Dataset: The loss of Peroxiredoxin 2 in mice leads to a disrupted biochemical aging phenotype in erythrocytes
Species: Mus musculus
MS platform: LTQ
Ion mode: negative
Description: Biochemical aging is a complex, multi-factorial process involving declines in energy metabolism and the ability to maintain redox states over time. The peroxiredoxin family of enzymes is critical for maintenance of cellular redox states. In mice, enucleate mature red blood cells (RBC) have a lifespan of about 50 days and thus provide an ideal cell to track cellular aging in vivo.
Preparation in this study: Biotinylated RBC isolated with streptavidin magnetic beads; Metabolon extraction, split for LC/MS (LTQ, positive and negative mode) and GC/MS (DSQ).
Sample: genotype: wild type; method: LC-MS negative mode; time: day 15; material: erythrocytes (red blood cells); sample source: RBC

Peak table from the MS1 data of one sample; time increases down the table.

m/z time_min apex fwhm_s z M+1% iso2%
764.3 5.33 4.9e3 3 - - -
583.7 5.33 4.1e3 3 - - -
370.4 5.34 1.4e4 2 - - -
337.3 5.34 1.3e4 2 - - -
505.5 5.34 1.2e4 2 - - -
459.2 5.34 1.1e4 4 - - -
736.6 5.34 1.0e4 2 - - -
529.5 5.34 1.0e4 4 - - -
261.3 5.34 9.5e3 2 - - -
268.6 5.34 8.6e3 3 - - -
708.4 5.34 8.6e3 3 - - -
264.3 5.34 8.2e3 2 - - -
493.4 5.34 8.2e3 2 - - -
470.6 5.34 8.0e3 3 - - -
597.5 5.34 7.7e3 2 - - -
573.0 5.34 7.3e3 3 - - -
376.2 5.34 6.9e3 2 - - -
699.5 5.34 6.6e3 4 - - -
567.4 5.34 6.6e3 6 - - -
308.4 5.34 6.6e3 11 - - -
247.2 5.34 6.5e3 3 - - -
538.2 5.34 6.3e3 2 - - -
750.4 5.34 5.7e3 5 - - -
658.2 5.34 5.2e3 5 - - -
154.2 5.34 5.0e3 15 - - -
850.2 5.34 4.0e3 3 - - -
701.4 5.34 3.3e3 2 - - -
577.5 5.34 3.1e3 4 - - -
537.8 5.35 1.2e4 2 - - -
474.0 5.35 1.2e4 3 - - -
485.2 5.35 9.8e3 3 - - -
468.7 5.35 9.1e3 2 - - -
383.7 5.35 8.8e3 2 - - -
531.6 5.35 8.7e3 2 - - -
464.5 5.35 8.5e3 5 - - -
652.6 5.35 7.6e3 2 - - -
192.2 5.35 6.8e3 4 - - -
497.7 5.35 6.3e3 3 - - -
855.9 5.35 6.2e3 3 - - -
573.6 5.35 5.7e3 1 - - -
